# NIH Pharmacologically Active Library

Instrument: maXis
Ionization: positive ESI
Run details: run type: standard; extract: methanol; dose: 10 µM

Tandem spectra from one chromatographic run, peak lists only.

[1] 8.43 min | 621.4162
Ion m/z|height
122.0967|12.8
269.9981|7.2
280.0781|7.2
293.1509|8.0
340.3584|7.0
345.2916|7.7
371.2395|7.2
447.3010|7.0
569.7062|9.0
581.3876|10.3
618.6044|8.5
619.3686|9.9
619.4325|16.3
621.4144|100.0

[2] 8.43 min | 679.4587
Ion m/z|height
149.0480|20.3
225.0474|23.9
283.2543|18.4
285.0143|26.6
327.0745|25.2
335.2178|19.0
359.0296|24.6
400.2150|19.0
495.2646|18.4
496.2652|35.4
551.3296|20.7
677.4295|29.5
677.4640|41.3
679.4615|100.0

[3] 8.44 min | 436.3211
Ion m/z|height
131.0687|9.7
165.1248|10.8
252.9527|10.1
263.1674|9.4
263.2352|10.1
322.2883|9.2
353.1801|12.4
364.3839|10.1
371.1587|11.7
380.2646|26.7
381.2433|9.4
390.3068|9.4
421.2859|16.4
436.3203|100.0

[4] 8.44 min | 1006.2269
Ion m/z|height
107.9653|10.0
209.0264|8.7
281.0614|8.6
284.1630|8.1
324.8947|8.4
344.2946|72.2
345.2943|25.1
355.0690|11.4
357.0698|10.8
693.4733|8.3
817.0110|7.9
1003.2394|27.3
1004.2443|27.8
1006.2198|100.0

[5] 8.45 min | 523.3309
Ion m/z|height
126.0634|23.7
186.1239|21.1
197.1826|24.2
270.3166|24.7
353.2961|23.2
382.2177|21.6
451.7060|21.6
469.1940|21.6
470.5617|21.6
483.2923|22.1
484.3649|23.2
497.7725|23.7
521.3344|36.3
523.3290|100.0

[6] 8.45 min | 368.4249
Ion m/z|height
103.9285|11.1
184.8904|9.9
218.0158|9.4
219.0098|10.1
225.0060|10.6
245.1006|10.1
282.2873|11.1
298.0749|11.1
300.0919|17.0
324.3176|18.2
328.1855|10.3
328.2468|11.1
361.9905|11.3
368.4224|100.0

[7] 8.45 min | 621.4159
Ion m/z|height
235.1398|11.9
301.1444|11.3
311.2944|21.7
313.1992|11.3
333.1666|12.4
340.3505|20.4
374.2980|11.1
559.3074|14.4
618.3676|16.7
618.4775|15.0
619.4036|16.0
619.4962|11.6
619.6125|11.1
621.4114|100.0

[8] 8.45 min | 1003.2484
Ion m/z|height
149.0471|19.0
203.0018|13.3
267.0031|12.0
281.0531|14.7
282.0499|17.9
339.0474|12.7
344.2949|100.0
345.2985|25.6
355.0661|20.6
356.0536|16.0
357.0676|23.2
361.0327|21.2
495.2623|16.8
1003.2344|62.8

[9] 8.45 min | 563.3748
Ion m/z|height
133.0838|10.6
163.1054|11.2
226.9469|11.0
273.1729|10.6
282.2758|16.8
337.1006|10.6
438.3172|11.0
511.3316|11.6
520.0231|13.7
521.4216|9.9
523.3225|14.3
526.3351|9.5
561.3925|26.9
563.3779|100.0

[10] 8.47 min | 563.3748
Ion m/z|height
120.9652|12.4
227.1427|12.0
273.2223|11.7
282.2858|20.2
310.3282|12.2
331.7830|14.6
337.0900|13.4
393.1527|19.0
449.2182|32.2
513.9454|13.4
521.5308|14.1
523.3384|26.3
525.3193|12.4
563.3768|100.0

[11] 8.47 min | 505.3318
Ion m/z|height
121.0966|16.7
125.0287|14.7
231.0589|18.1
256.1727|16.7
272.0688|15.7
317.1566|15.0
374.9838|15.0
406.1855|16.7
420.1707|15.4
465.3151|28.3
467.3207|23.5
502.3836|15.0
503.3206|23.5
505.3332|100.0

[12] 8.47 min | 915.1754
Ion m/z|height
158.9735|28.5
256.2300|25.8
327.1048|23.7
353.2400|28.0
360.0242|24.7
393.2300|26.9
440.1860|25.3
527.4380|30.1
541.1056|24.2
664.4384|24.2
789.4739|28.0
789.9997|25.3
911.5573|24.2
915.1680|100.0

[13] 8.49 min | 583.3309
Ion m/z|height
177.1018|4.6
213.2634|4.1
227.1188|4.7
278.1396|4.3
346.7429|4.3
417.3037|4.5
510.3513|4.3
525.1371|4.8
544.2726|5.0
546.3455|4.8
580.3444|6.4
581.3627|8.6
581.4093|4.3
583.3288|100.0

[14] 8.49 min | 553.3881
Ion m/z|height
95.0140|24.3
116.9731|21.4
218.1478|21.4
223.0638|19.3
270.2859|18.9
271.2980|19.3
281.0500|23.5
298.3578|41.2
299.0724|19.8
299.3525|30.9
550.6295|100.0
551.3596|67.5
551.6296|38.3
553.3867|60.5

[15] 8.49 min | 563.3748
Ion m/z|height
107.0870|11.0
122.0961|16.3
149.0285|10.0
170.0278|10.2
268.1730|10.4
299.1212|15.7
337.0958|20.1
393.1566|19.7
394.1616|21.6
449.2224|42.2
450.2274|13.8
560.3061|11.9
561.3802|30.9
563.3723|100.0

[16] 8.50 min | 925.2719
Ion m/z|height
281.0522|7.3
285.0091|10.1
299.0619|11.6
341.0174|10.4
355.0707|25.1
356.0700|7.7
359.0224|7.5
371.1001|8.7
429.0895|10.6
453.9370|7.5
565.9685|8.7
789.9874|11.5
922.0125|100.0
923.0156|36.4

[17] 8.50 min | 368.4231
Ion m/z|height
130.1226|21.2
150.0971|21.2
158.0965|19.9
159.9714|19.9
185.1265|18.2
197.1157|18.2
211.1324|20.3
226.1360|24.2
228.1398|18.2
274.2267|19.5
355.0155|26.3
362.2711|19.1
366.1758|22.9
368.4199|100.0

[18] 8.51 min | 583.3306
Ion m/z|height
145.8963|16.4
235.0453|14.4
240.1008|14.8
301.1376|14.1
311.1562|15.1
343.3194|14.4
485.3512|18.4
497.2845|28.2
497.3694|15.4
498.2769|26.6
553.2990|15.4
558.3196|16.4
581.3733|19.3
583.3293|100.0

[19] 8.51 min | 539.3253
Ion m/z|height
130.0227|13.4
282.2780|23.5
291.1118|13.1
309.1093|14.3
340.2286|13.6
441.2184|58.5
442.2211|31.5
484.3432|13.4
497.2767|100.0
498.2783|63.6
499.2706|12.9
536.3276|15.3
537.3433|23.5
539.3178|12.9

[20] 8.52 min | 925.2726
Ion m/z|height
207.0334|11.9
225.0461|9.7
281.0508|11.3
285.0074|13.2
341.9289|13.4
355.0724|51.5
356.0711|12.3
359.0277|18.6
371.1022|13.6
372.1046|10.7
677.9733|13.3
789.9957|12.8
922.0091|100.0
923.0126|30.0

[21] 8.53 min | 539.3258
Ion m/z|height
235.0544|7.1
262.1385|4.4
282.2773|5.8
371.1627|5.1
385.1591|6.0
441.2151|24.6
442.2230|6.9
444.2458|4.7
497.2778|100.0
498.2801|43.0
499.2755|14.5
537.2408|8.1
537.3472|6.5
539.3267|11.8

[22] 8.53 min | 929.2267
Ion m/z|height
223.0630|9.1
225.0378|7.7
285.0097|11.1
299.0632|9.4
301.0667|11.3
342.0175|9.1
355.0675|20.5
356.0742|20.5
357.0623|9.3
358.0665|13.4
371.0957|7.5
429.0836|13.1
927.2665|7.7
929.2220|100.0

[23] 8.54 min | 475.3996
Ion m/z|height
104.9837|16.3
119.0019|35.0
121.0129|100.0
137.0084|50.0
138.0067|19.9
153.0023|28.2
155.0178|27.9
156.9972|14.1
184.8873|13.8
221.0992|15.6
271.1897|20.6
330.4104|16.6
473.3348|41.1
473.3776|14.7

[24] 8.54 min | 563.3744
Ion m/z|height
149.1354|11.6
204.1775|11.4
225.8098|13.8
226.9538|15.1
229.9228|10.9
281.9264|11.4
310.3064|11.2
337.0999|11.6
363.1768|10.9
429.2888|14.4
434.7619|12.0
509.8072|10.9
561.3862|22.1
563.3768|100.0

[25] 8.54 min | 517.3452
Ion m/z|height
125.0977|19.5
129.9841|21.1
137.0880|22.9
187.0973|19.5
190.9940|23.7
202.1181|19.5
223.0607|22.2
251.0432|59.0
307.1112|100.0
308.1040|27.4
363.1713|40.6
364.1693|34.6
475.3083|31.2
515.3584|32.0

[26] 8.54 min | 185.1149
Ion m/z|height
115.0555|58.9
116.9688|61.1
124.1645|46.7
127.0554|54.4
128.0519|43.3
154.0658|61.1
155.0602|62.2
156.0659|53.3
157.0895|43.3
158.0789|51.1
162.0878|50.0
170.0979|55.6
171.0992|100.0
172.1162|65.6

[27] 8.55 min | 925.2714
Ion m/z|height
223.0637|8.2
225.0417|8.4
281.0525|12.3
285.0087|10.6
341.0171|11.0
355.0685|28.3
356.0712|9.3
359.0287|10.4
429.0938|10.9
677.9786|9.6
789.9902|12.8
790.9884|7.6
922.0076|100.0
923.0110|39.5

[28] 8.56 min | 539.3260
Ion m/z|height
129.9863|17.6
269.8770|10.8
282.2783|25.8
286.9850|12.0
406.2177|10.4
439.3597|10.0
441.2146|27.5
442.2200|11.6
497.2780|100.0
498.2847|11.4
516.3125|9.8
537.3405|14.4
537.4260|10.2
539.3188|28.0

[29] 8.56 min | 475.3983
Ion m/z|height
104.9822|22.5
120.0040|19.5
121.0145|100.0
135.0010|19.1
137.0092|77.9
138.0092|28.6
138.9891|21.8
154.0065|19.1
168.1023|29.4
171.0153|21.4
289.0962|19.1
305.2269|19.1
307.1249|19.1
473.3391|56.9

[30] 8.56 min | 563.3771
Ion m/z|height
123.9406|13.4
128.9853|13.2
175.0471|15.2
182.1619|17.2
184.8986|12.4
204.9518|12.7
233.0418|13.4
282.2780|16.5
389.2500|12.2
514.4012|13.7
530.2851|12.4
560.3837|13.4
561.3747|26.1
563.3782|100.0

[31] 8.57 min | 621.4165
Ion m/z|height
108.0924|13.7
127.0419|14.0
173.0803|14.2
208.1297|15.4
220.1395|13.7
229.0786|15.4
237.1646|16.0
286.1528|16.9
339.2638|14.8
340.3559|14.2
529.3139|15.7
618.4717|21.8
619.4042|32.3
621.4202|100.0

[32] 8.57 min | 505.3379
Ion m/z|height
106.9182|13.1
155.0680|13.4
159.0237|12.8
179.0698|15.1
326.0762|12.8
375.2344|13.6
423.3303|13.1
427.3653|14.2
459.2329|15.4
463.3010|21.7
466.3059|17.2
467.3253|22.3
503.3181|19.6
505.3342|100.0

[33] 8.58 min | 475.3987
Ion m/z|height
120.9916|27.7
121.0128|100.0
122.0161|23.9
135.1191|24.4
137.0083|89.6
139.0108|28.2
153.0042|93.4
154.9963|25.3
173.0203|23.9
289.1438|26.3
319.2304|25.3
347.1657|33.3
472.3502|37.5
473.3469|47.9

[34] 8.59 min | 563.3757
Ion m/z|height
115.0354|8.0
119.9365|8.8
154.0635|8.7
172.1078|8.1
184.8856|7.5
222.1137|8.8
226.9570|8.0
258.1998|8.3
293.1205|8.0
298.3413|8.3
314.7160|10.1
393.7318|9.9
524.3852|9.4
563.3761|100.0

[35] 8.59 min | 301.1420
Ion m/z|height
131.0711|28.6
168.0844|27.9
171.1196|41.6
185.1271|33.8
186.1214|29.2
186.2246|40.3
197.9522|38.3
205.1886|29.9
212.2379|100.0
222.1286|28.6
232.1077|33.8
254.1884|34.4
299.2115|56.5
299.3515|29.2

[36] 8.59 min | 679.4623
Ion m/z|height
146.1032|12.6
153.9795|11.0
200.8611|13.1
270.9791|16.8
271.0851|15.6
340.9857|11.5
355.0818|13.8
413.2765|11.9
416.4750|11.5
624.7318|13.3
677.4406|19.4
677.4606|13.5
677.4795|21.3
679.4563|100.0

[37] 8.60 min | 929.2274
Ion m/z|height
207.0331|12.7
208.0324|9.8
223.0652|8.2
225.0397|8.1
281.0536|17.5
285.0122|14.0
300.0646|9.7
341.0199|9.6
355.0738|15.6
356.0720|14.1
360.0403|9.5
429.0929|8.9
896.5714|7.1
929.2234|100.0

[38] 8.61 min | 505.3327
Ion m/z|height
113.0651|17.4
151.1085|18.2
157.1571|17.8
176.0256|16.6
243.9343|22.8
244.0338|17.0
254.2748|17.4
259.0417|21.2
275.0715|18.2
463.3043|20.5
465.2285|19.3
497.3472|17.0
503.3105|32.4
505.3396|100.0

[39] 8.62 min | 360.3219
Ion m/z|height
120.0870|26.7
123.1245|33.0
139.0667|24.4
144.0799|34.1
158.0966|27.3
195.1091|24.4
222.1198|25.6
242.1223|24.4
246.1869|27.3
249.1437|25.0
258.1853|25.0
259.1923|48.3
328.7777|25.0
358.3088|100.0

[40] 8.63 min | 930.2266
Ion m/z|height
149.0456|10.6
150.0484|8.1
282.0645|12.0
299.0623|18.9
300.0612|8.3
341.0406|9.4
356.0757|9.4
357.0616|10.4
359.0288|11.4
372.0934|8.0
431.0992|14.2
927.5916|7.9
928.2654|9.5
930.2260|100.0

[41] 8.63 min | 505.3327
Ion m/z|height
134.9988|27.8
140.0164|20.4
160.1653|17.0
185.1370|17.4
245.0669|17.4
254.1509|20.0
280.1948|18.5
405.2518|18.5
422.2338|17.8
465.3160|34.4
467.3985|20.4
494.3198|23.3
503.3112|19.3
505.3304|100.0

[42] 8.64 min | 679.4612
Ion m/z|height
184.8940|15.5
199.1075|13.0
215.0839|14.4
221.0915|14.4
284.2640|14.9
327.0835|13.3
339.0368|13.6
384.1544|13.6
590.9843|12.2
656.9391|14.1
669.9860|16.8
677.4344|18.2
677.4832|33.2
679.4626|100.0

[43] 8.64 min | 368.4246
Ion m/z|height
134.1030|22.0
160.0897|21.5
171.0961|25.4
172.1939|24.4
175.1183|20.1
186.1213|21.1
212.1459|20.6
235.1339|22.5
267.1670|24.9
283.2180|21.1
324.3303|37.3
353.2178|24.9
366.3798|24.4
368.4245|100.0

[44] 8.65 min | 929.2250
Ion m/z|height
207.0277|9.7
223.0624|9.3
225.0475|10.6
281.0493|8.6
283.0549|11.8
285.0089|8.9
286.0041|10.1
299.0582|14.6
341.0224|8.5
355.0704|20.0
358.0620|8.0
359.0323|12.2
925.6358|9.2
929.2211|100.0

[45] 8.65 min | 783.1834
Ion m/z|height
124.0914|19.9
189.1940|19.1
198.1202|19.1
226.9479|33.1
287.0053|23.5
355.0597|25.1
356.0632|19.5
360.0335|36.3
650.3648|19.1
735.4890|23.9
753.7236|19.5
781.1938|30.7
781.5021|27.5
783.1930|100.0

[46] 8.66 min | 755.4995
Ion m/z|height
164.9229|11.7
175.1025|14.0
194.1760|13.5
194.9950|11.2
281.0536|11.7
294.9462|11.5
489.1693|14.3
710.4064|25.0
710.6867|13.3
711.3777|18.1
752.0362|14.3
752.3910|12.0
752.4838|12.0
755.4929|100.0

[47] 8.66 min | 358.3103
Ion m/z|height
140.1389|19.0
160.0998|14.3
189.1133|17.0
198.1622|16.7
226.2558|16.1
230.1644|16.7
258.1843|15.2
302.2509|14.9
311.2547|14.3
315.2582|16.4
341.9454|17.2
342.2762|43.0
343.2938|28.1
358.3083|100.0

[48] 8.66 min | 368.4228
Ion m/z|height
150.0875|18.3
158.9736|18.3
167.0641|19.1
175.1262|21.8
176.1047|16.8
218.9246|17.2
252.1748|16.8
268.9918|24.4
278.9535|17.6
284.2907|34.0
296.1711|18.3
312.0945|18.7
324.3285|17.2
368.4219|100.0

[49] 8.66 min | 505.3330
Ion m/z|height
122.1018|21.7
149.0480|24.0
156.9474|24.0
261.2178|23.5
263.1192|39.4
363.6741|21.3
406.3543|20.4
462.3391|22.2
467.3300|23.5
502.3705|25.3
503.3156|32.6
503.3296|24.4
503.3551|34.8
505.3340|100.0

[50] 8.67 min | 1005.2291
Ion m/z|height
173.1537|9.2
223.0611|10.8
283.0436|9.8
346.6724|10.2
356.0512|9.8
356.0775|9.4
357.0681|12.9
371.0784|9.2
372.0978|18.2
631.3300|9.6
651.3751|10.4
891.4226|9.4
1003.2441|32.7
1005.2198|100.0

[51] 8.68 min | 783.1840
Ion m/z|height
149.0455|29.0
156.0610|26.7
225.0413|63.1
241.8867|28.6
281.0544|30.4
287.0109|31.8
355.0633|34.6
357.0767|42.8
373.0880|25.3
780.2184|27.2
781.1679|28.1
781.2010|33.2
781.5201|39.2
783.1806|100.0

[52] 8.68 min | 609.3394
Ion m/z|height
130.1748|18.2
135.0057|19.6
269.2333|18.9
283.2703|22.2
285.0116|42.6
285.2748|17.4
289.8175|21.1
299.0632|43.0
357.0847|21.9
403.2348|18.2
426.2839|18.9
538.8119|20.0
607.3914|19.6
609.3333|100.0

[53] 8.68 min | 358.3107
Ion m/z|height
106.0617|19.8
146.0622|16.4
170.0329|18.8
179.1178|16.4
184.1201|18.1
244.1672|15.0
253.1206|19.1
258.1900|22.5
295.8286|15.7
313.1783|17.1
329.2611|16.7
342.2737|20.1
344.3011|18.4
358.3116|100.0

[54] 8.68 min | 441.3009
Ion m/z|height
105.0659|90.6
107.0870|81.1
120.9543|75.5
149.1330|77.4
159.0237|86.8
182.1351|96.2
198.1257|100.0
204.1776|71.7
238.0912|77.4
255.1226|69.8
315.1538|75.5
393.7592|84.9
438.2383|96.2
439.3607|77.4

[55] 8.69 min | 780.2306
Ion m/z|height
223.0624|27.4
225.0423|48.8
266.9946|47.2
281.0504|24.6
285.0081|29.8
300.0595|26.2
342.0127|24.6
355.0699|100.0
356.0677|25.8
359.0265|44.4
360.0319|25.4
361.0249|27.8
373.0825|32.2
778.5598|36.1

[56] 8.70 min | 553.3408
Ion m/z|height
129.9977|10.5
224.1054|10.5
235.0514|14.9
299.3500|11.1
441.2162|31.5
497.2729|100.0
498.2809|28.6
499.2852|19.0
499.4171|10.3
550.6221|32.7
550.9047|10.5
551.3549|19.0
551.6346|23.4
553.3480|16.6

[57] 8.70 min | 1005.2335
Ion m/z|height
132.9897|11.6
229.0425|9.8
281.0549|9.8
303.1234|10.6
318.8711|12.8
344.0168|9.2
356.0795|10.8
357.0669|16.1
359.0229|9.2
415.0462|9.6
517.4664|10.4
1003.2448|49.3
1003.3169|15.7
1005.2270|100.0

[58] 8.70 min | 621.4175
Ion m/z|height
117.0958|12.0
134.0984|9.1
158.9635|18.7
161.0278|10.3
184.0985|9.0
215.0925|9.3
217.0849|8.6
217.1143|8.6
235.0392|8.8
251.1643|9.9
397.1035|8.6
618.4694|11.6
619.4071|9.3
621.4200|100.0

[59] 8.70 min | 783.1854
Ion m/z|height
122.0983|41.7
186.0833|22.0
224.0544|22.9
244.1361|21.1
253.1364|23.3
255.1608|22.4
300.0658|24.2
357.0659|22.0
373.0940|23.3
443.3236|23.8
781.1956|58.8
781.5269|22.4
781.6330|27.4
783.1810|100.0

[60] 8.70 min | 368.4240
Ion m/z|height
166.8249|17.6
170.0952|18.8
171.1039|32.3
213.1500|20.8
220.0893|19.6
224.1054|24.5
227.2208|18.8
259.1791|17.6
284.3045|30.2
285.0060|19.6
298.0726|19.2
341.1729|19.2
366.3128|17.6
368.4223|100.0
